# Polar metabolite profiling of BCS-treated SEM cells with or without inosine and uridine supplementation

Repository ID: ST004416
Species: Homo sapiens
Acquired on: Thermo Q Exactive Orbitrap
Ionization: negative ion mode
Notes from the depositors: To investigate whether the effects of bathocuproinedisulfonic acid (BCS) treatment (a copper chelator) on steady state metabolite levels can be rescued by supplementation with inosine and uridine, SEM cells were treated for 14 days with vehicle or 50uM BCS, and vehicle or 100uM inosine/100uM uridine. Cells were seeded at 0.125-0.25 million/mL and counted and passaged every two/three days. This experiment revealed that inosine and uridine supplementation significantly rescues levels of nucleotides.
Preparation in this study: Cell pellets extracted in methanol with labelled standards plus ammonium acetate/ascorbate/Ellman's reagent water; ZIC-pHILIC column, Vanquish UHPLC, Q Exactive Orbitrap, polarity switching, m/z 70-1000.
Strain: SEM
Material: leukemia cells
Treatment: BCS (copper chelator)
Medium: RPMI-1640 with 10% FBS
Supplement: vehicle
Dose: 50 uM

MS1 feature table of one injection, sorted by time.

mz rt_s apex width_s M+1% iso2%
353.053 656 1.6e5 15 - -
441.050 656 1.2e5 11 - -
505.083 656 1.2e5 30 - -
174.964 656 6.9e4 22 - -
397.043 656 4.8e4 12 - -
160.031 657 1.4e5 13 - -
318.992 657 1.1e5 15 - -
407.063 657 1.0e5 45 - -
234.031 657 6.6e4 7 - -
318.980 657 5.5e4 6 - -
155.000 659 3.6e5 42 - -
312.008 659 2.4e5 43 - -
88.966 659 1.6e5 8 - -
377.017 659 8.9e4 14 - -
238.008 659 8.1e4 26 - -
340.973 659 5.9e4 11 - -
365.017 660 3.5e5 13 - -
232.015 660 3.1e5 15 - -
322.971 660 2.8e5 18 - -
201.052 660 1.7e5 18 - -
309.992 660 1.1e5 9 - -
364.021 660 1.0e5 13 - -
345.058 660 8.5e4 17 - -
393.981 660 7.7e4 12 - -
173.027 660 7.0e4 27 - -
296.026 660 4.9e4 12 - -
135.987 660 4.0e4 8 - -
306.015 661 1.4e6 14 - -
233.011 661 1.2e6 14 7 -
261.006 661 5.6e5 15 - -
161.027 661 5.5e5 13 - -
338.966 661 4.4e5 15 - -
258.985 661 3.2e5 11 - -
175.036 661 3.2e5 7 - -
323.006 661 3.1e5 11 - -
245.011 661 2.4e5 15 - -
416.943 661 2.2e5 14 - -
617.955 661 1.2e5 19 - -
115.078 661 8.5e4 42 - -
322.010 661 8.4e4 11 - -
189.005 661 7.1e4 26 - -
509.960 661 6.6e4 11 - -
282.018 661 5.1e4 12 - -
451.054 661 4.9e4 13 - -
263.021 662 4.2e5 13 - -
128.969 662 3.4e5 13 - -
300.914 662 1.9e5 11 - -
154.948 662 1.9e5 13 - -
188.983 662 1.7e5 34 - -
260.009 662 1.2e5 20 - -
174.042 662 1.2e5 82 - -
262.025 662 1.1e5 14 - -
320.991 662 1.1e5 12 - -
186.966 662 1.1e5 19 - -
611.147 662 7.6e4 15 - -
461.093 662 6.2e4 20 - -
278.015 662 6.0e4 9 - -
273.006 663 1.4e6 17 9 -
265.020 663 6.2e5 30 11 -
301.020 663 6.2e5 15 13 -
110.971 663 5.0e5 17 - -
132.996 663 4.0e5 12 - -
200.966 663 3.2e5 14 - -
204.980 663 3.2e5 11 - -
221.939 663 3.0e5 13 - -
299.916 663 3.0e5 9 19 -
617.154 663 2.5e5 14 35 -
376.894 663 2.4e5 12 - -
290.948 663 2.1e5 13 - -
235.027 663 1.7e5 25 - -
321.008 663 1.5e5 15 - -
226.933 663 1.5e5 12 - -
340.982 663 1.2e5 14 - -
200.954 663 1.2e5 12 - -
418.959 663 1.1e5 12 - -
149.956 663 1.1e5 13 - -
328.980 663 9.2e4 30 - -
325.022 663 8.2e4 9 - -
277.018 663 7.7e4 24 - -
232.925 663 7.1e4 7 - -
349.041 663 6.7e4 18 - -
234.903 663 6.6e4 5 - -
191.038 663 5.8e4 7 - -
390.048 663 5.3e4 12 - -
347.026 663 5.3e4 13 - -
255.015 663 5.0e4 14 - -
289.001 665 8.8e5 18 11 -
201.041 665 4.1e5 15 - -
510.956 665 3.0e5 12 19 -
288.004 665 2.4e5 18 - -
400.983 665 1.5e5 17 - -
364.052 665 1.3e5 19 - -
175.017 665 1.3e5 7 - -
202.942 665 1.1e5 12 - -
400.949 665 9.2e4 14 - -
263.004 665 7.7e4 24 - -
156.031 665 7.1e4 28 - -
437.038 665 6.4e4 12 - -
210.973 666 8.9e5 15 - -
281.015 666 3.3e5 27 - -
272.009 666 2.7e5 19 - -
588.075 666 2.6e5 15 21 -
166.976 666 2.3e5 14 - -
291.016 666 2.0e5 13 - -
132.000 666 1.3e5 14 - -
201.022 666 1.2e5 14 - -
114.986 666 1.2e5 12 - -
282.957 666 1.1e5 13 - -
89.010 666 9.8e4 17 - -
269.943 666 8.4e4 20 - -
203.984 666 7.9e4 8 - -
139.024 666 6.3e4 37 - -
130.016 666 5.4e4 7 - -
228.052 666 4.4e4 13 - -
212.999 666 4.0e4 8 - -
270.939 667 3.2e5 17 - -
209.977 667 2.4e5 17 - -
215.057 667 2.3e5 17 - -
452.082 667 2.0e5 13 - -
217.016 667 1.7e5 43 - -
155.036 667 1.2e5 20 - -
246.062 667 9.5e4 13 - -
251.077 667 8.8e4 19 - -
289.949 667 8.8e4 18 - -
588.935 667 6.1e4 12 - -
88.994 667 6.0e4 9 - -
87.009 668 6.5e5 7 - -
203.021 668 3.2e5 13 - -
245.030 668 2.6e5 21 - -
312.943 668 1.2e5 14 - -
348.917 668 7.3e4 14 - -
368.966 668 6.9e4 32 - -
368.994 668 6.3e4 12 - -
192.962 668 5.2e4 9 - -
337.060 668 3.7e4 11 - -
288.949 669 6.9e5 19 - -
175.018 669 1.2e5 24 - -
208.938 669 1.1e5 18 - -
384.989 669 1.1e5 19 - -
174.965 669 6.0e4 9 - -
287.953 671 2.1e5 18 - -
278.998 671 9.9e4 45 - -
187.026 671 8.8e4 85 - -
225.538 671 7.3e4 8 - -
134.026 671 4.9e4 21 - -
408.047 672 1.1e6 24 - -
145.015 672 8.0e5 7 - -
303.036 672 2.5e5 23 - -
391.051 672 2.3e5 27 - -
411.047 672 1.6e5 26 - -
366.927 672 1.2e5 18 - -
425.094 672 9.0e4 25 - -
231.051 672 6.2e4 23 - -
247.057 673 8.5e4 11 - -
134.019 673 6.5e4 8 - -
175.087 673 6.2e4 18 - -
200.057 673 4.6e4 10 - -
249.062 673 4.1e4 14 - -
304.982 674 1.1e6 13 - -
351.038 674 4.0e5 19 - -
439.054 674 2.9e5 14 - -
175.036 674 2.8e5 6 - -
261.073 674 1.5e5 13 - -
509.059 674 1.3e5 14 - -
421.007 674 9.1e4 12 - -
438.057 674 7.9e4 14 - -
404.028 674 7.6e4 23 - -
379.006 674 6.7e4 38 - -
421.042 674 6.5e4 12 - -
405.067 674 4.8e4 32 - -
99.009 675 7.4e5 32 5 -
431.026 675 6.0e4 5 - -
322.078 675 4.9e4 10 - -
454.091 675 4.2e4 15 - -
124.005 675 4.1e4 11 - -
304.039 675 4.0e4 8 - -
410.046 676 6.2e5 25 - -
216.910 676 3.1e5 14 - -
142.016 676 2.6e5 19 - -
511.074 676 1.7e5 30 - -
235.010 676 1.2e5 19 - -
302.966 676 1.1e5 17 - -
226.182 676 5.1e4 12 - -
140.000 676 4.0e4 26 - -
221.083 676 3.7e4 15 - -
217.036 678 6.0e5 18 - -
186.005 678 5.9e5 19 - -
293.051 678 5.6e5 20 13 -
138.972 678 4.7e5 13 - -
272.041 678 3.6e5 14 13 -
194.928 678 3.6e5 18 - -
98.956 678 1.7e5 40 - -
231.015 678 1.6e5 25 - -
391.020 678 1.5e5 10 - -
288.987 678 1.4e5 29 - -
493.064 678 1.2e5 19 - -
174.938 678 1.1e5 11 - -
314.007 678 6.0e4 21 - -
463.003 679 3.0e5 17 23 -
513.090 679 2.8e5 21 - -
